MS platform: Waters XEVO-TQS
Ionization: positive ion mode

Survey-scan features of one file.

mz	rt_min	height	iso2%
761.771	9.38	4.8e7	-
762.091	9.38	4.6e7	-
761.643	9.38	4.4e7	-
798.831	9.38	3.8e7	-
798.895	9.38	3.5e7	-
798.575	9.38	3.5e7	-
799.151	9.38	3.4e7	-
799.215	9.38	3.3e7	-
762.347	9.38	3.2e7	-
799.727	9.38	3.1e7	-
798.511	9.38	3.0e7	-
800.367	9.38	2.9e7	-
799.791	9.38	2.8e7	-
800.175	9.38	2.5e7	-
800.815	9.38	2.4e7	-
516.426	9.38	2.4e7	-
801.135	9.38	2.4e7	-
800.303	9.38	2.4e7	-
800.559	9.38	2.3e7	-
801.071	9.38	2.3e7	-
762.027	9.40	4.7e7	-
799.279	9.40	3.3e7	-
800.751	9.40	2.7e7	-
800.239	9.40	2.4e7	-
801.007	9.40	2.4e7	-
799.087	9.42	3.7e7	-
267.474	9.42	2.2e7	-
516.618	9.42	2.0e7	-
831.922	9.45	1.3e8	-
831.794	9.47	1.3e8	-
832.690	9.47	1.3e8	-
835.058	9.47	6.7e7	-
836.210	9.47	3.0e7	-
832.882	9.49	1.3e8	-
832.370	9.49	1.3e8	-
832.306	9.49	1.3e8	-
832.242	9.49	1.3e8	-
832.178	9.49	1.3e8	-
832.114	9.49	1.3e8	-
832.050	9.49	1.3e8	-
831.986	9.49	1.3e8	-
831.858	9.49	1.3e8	-
831.730	9.49	1.3e8	-
831.666	9.49	1.3e8	-
831.602	9.49	1.3e8	-
832.946	9.49	1.3e8	-
831.538	9.49	1.3e8	-
833.010	9.49	1.3e8	-
832.626	9.49	1.3e8	-
833.842	9.49	1.3e8	-
833.906	9.49	1.3e8	-
833.458	9.49	1.3e8	-
833.138	9.49	1.3e8	-
833.202	9.49	1.3e8	-
833.778	9.49	1.3e8	-
833.394	9.49	1.3e8	-
831.474	9.49	1.3e8	-
833.586	9.49	1.3e8	-
833.714	9.49	1.3e8	-
833.266	9.49	1.3e8	-
833.650	9.49	1.2e8	-
834.034	9.49	1.2e8	-
834.098	9.49	1.2e8	-
831.410	9.49	1.0e8	-
834.418	9.49	8.5e7	-
834.482	9.49	7.9e7	-
831.346	9.49	7.7e7	-
834.546	9.49	7.5e7	-
834.610	9.49	7.0e7	-
834.738	9.49	6.9e7	-
834.866	9.49	6.8e7	-
834.802	9.49	6.7e7	-
834.994	9.49	6.5e7	-
835.122	9.49	6.3e7	-
835.186	9.49	5.9e7	-
835.250	9.49	5.4e7	-
835.378	9.49	4.8e7	-
835.314	9.49	4.7e7	-
831.282	9.49	4.6e7	-
835.826	9.49	4.3e7	-
835.890	9.49	4.0e7	-
835.698	9.49	4.0e7	-
835.570	9.49	3.9e7	-
835.762	9.49	3.7e7	-
835.954	9.49	3.6e7	-
836.146	9.49	3.4e7	-
836.274	9.49	2.8e7	-
836.402	9.49	2.3e7	-
832.818	9.51	1.3e8	-
832.498	9.51	1.3e8	-
832.754	9.51	1.3e8	-
832.562	9.51	1.3e8	-
832.434	9.51	1.3e8	-
833.074	9.51	1.3e8	-
833.970	9.51	1.3e8	-
833.522	9.51	1.3e8	-
833.330	9.51	1.2e8	-
834.162	9.51	1.2e8	-
834.226	9.51	1.1e8	-
834.290	9.51	9.6e7	-
834.354	9.51	9.6e7	-
834.674	9.51	7.3e7	-
834.930	9.51	6.9e7	-
835.442	9.51	4.3e7	-
835.506	9.51	4.0e7	-
836.018	9.51	3.7e7	-
835.634	9.51	3.6e7	-
831.218	9.51	2.9e7	-
836.466	9.51	2.0e7	-
836.530	9.51	1.8e7	-
836.082	9.52	3.3e7	-
836.338	9.52	2.7e7	-
542.542	9.56	1.9e7	-
358.825	9.56	1.7e7	-
569.875	9.63	2.1e7	-
571.283	9.63	2.0e7	-
570.515	9.65	4.0e7	-
570.195	9.65	3.7e7	-
570.003	9.65	3.2e7	-
569.939	9.65	2.5e7	-
571.347	9.65	2.3e7	-
571.475	9.65	1.9e7	-
571.603	9.65	1.8e7	-
570.067	9.67	3.3e7	-
570.835	9.67	2.4e7	-
571.219	9.67	2.2e7	-
571.411	9.67	2.0e7	-
570.963	9.67	1.9e7	-
571.155	9.67	1.9e7	-
570.899	9.67	1.9e7	-
571.027	9.67	1.8e7	-
570.451	9.70	4.2e7	-
570.259	9.70	3.8e7	-
570.387	9.70	3.8e7	-
570.771	9.72	2.9e7	-
571.091	9.72	1.8e7	-
570.323	9.74	4.0e7	-
570.707	9.74	3.1e7	-
687.331	10.04	1.8e7	-
541.966	10.12	1.7e7	-
848.308	10.14	2.8e7	-
848.243	10.14	2.5e7	-
848.500	10.14	2.5e7	-
848.692	10.14	2.5e7	-
848.435	10.14	2.4e7	-
848.371	10.14	2.4e7	-
848.627	10.14	2.3e7	-
848.115	10.14	2.3e7	-
848.756	10.14	2.2e7	-
848.563	10.14	2.2e7	-
848.179	10.14	2.1e7	-
848.051	10.14	2.1e7	-
849.396	10.14	1.9e7	-
796.271	10.16	1.9e7	-
239.882	10.18	1.8e7	-
796.399	10.20	2.1e7	-
849.460	10.21	1.7e7	-
761.259	10.21	1.7e7	-
822.385	10.23	1.7e7	-
796.591	10.25	1.7e7	-
796.335	10.27	2.2e7	-
542.542	10.27	1.8e7	-
796.143	10.28	1.8e7	-
796.207	10.28	1.8e7	-
836.082	10.28	1.7e7	-
796.463	10.30	1.8e7	-
796.527	10.30	1.8e7	-
835.954	10.30	1.7e7	-
836.210	10.34	1.7e7	-
836.338	10.34	1.7e7	-
537.998	10.37	1.9e7	-
570.003	10.37	1.8e7	-
611.673	10.39	4.2e7	-
836.146	10.39	1.6e7	-
537.229	10.41	2.3e7	-
387.760	10.42	1.8e7	-
612.633	10.46	2.3e7	-
612.889	10.46	1.9e7	-
612.505	10.48	2.5e7	-
537.549	10.50	1.8e7	-
611.545	10.53	4.2e7	-
537.293	10.53	2.2e7	-
537.742	10.55	1.8e7	-
570.771	10.57	1.7e7	-
536.717	10.58	2.5e7	-
610.841	10.60	5.4e7	-
537.613	10.62	1.9e7	-
268.178	10.62	1.7e7	-
613.081	10.65	2.0e7	-
267.986	10.67	1.8e7	-
402.291	10.67	1.7e7	-
610.457	10.74	6.1e7	-
268.050	10.74	1.6e7	-
536.397	10.76	3.3e7	-
613.017	10.76	2.0e7	-
538.061	10.76	1.9e7	-
537.677	10.76	1.7e7	-
613.209	10.78	1.9e7	-
609.497	10.79	6.0e7	-
541.902	10.79	2.0e7	-
542.606	10.79	1.8e7	-
610.521	10.81	5.6e7	-
536.333	10.81	3.3e7	-
536.909	10.81	2.7e7	-
536.845	10.81	2.5e7	-
537.357	10.81	2.0e7	-
609.689	10.83	8.1e7	-
610.265	10.83	7.4e7	-
610.393	10.83	6.3e7	-
536.013	10.83	4.8e7	-
535.757	10.83	4.7e7	-
535.885	10.83	4.6e7	-
536.461	10.83	2.7e7	-
536.781	10.83	2.6e7	-
537.869	10.83	1.9e7	-
537.934	10.83	1.9e7	-
536.205	10.85	4.5e7	-
535.821	10.85	4.5e7	-
536.653	10.85	2.5e7	-
537.805	10.85	1.9e7	-
538.190	10.85	1.7e7	-
612.697	10.87	2.1e7	-
268.306	10.87	1.8e7	-
537.165	10.88	2.5e7	-
613.145	10.88	2.0e7	-
536.141	10.90	4.5e7	-
537.037	10.90	2.6e7	-
537.485	10.90	1.9e7	-
536.525	10.94	2.5e7	-
610.777	10.99	5.7e7	-
570.707	11.01	1.8e7	-
610.329	11.04	6.6e7	-
612.441	11.04	2.6e7	-
612.825	11.04	2.0e7	-
570.771	11.04	1.6e7	-
535.693	11.06	4.3e7	-
612.953	11.08	2.1e7	-
402.355	11.08	1.6e7	-
687.267	11.11	1.6e7	-
535.565	11.13	3.7e7	-
537.101	11.15	2.6e7	-
537.421	11.15	1.9e7	-
326.177	11.15	1.7e7	-
535.437	11.17	2.7e7	-
612.761	11.18	2.0e7	-
536.077	11.20	4.6e7	-
612.569	11.20	2.3e7	-
268.242	11.20	1.6e7	-
536.269	11.22	4.2e7	-
535.629	11.22	4.1e7	-
536.973	11.22	2.6e7	-
535.949	11.24	4.6e7	-
536.589	11.24	2.8e7	-
387.760	11.39	1.7e7	-
268.178	11.54	1.6e7	-
326.305	12.12	1.6e7	-
460.608	12.36	1.7e7	-
267.986	13.16	1.7e7	-
139.497	13.37	1.8e7	-
140.329	14.02	1.8e7	-
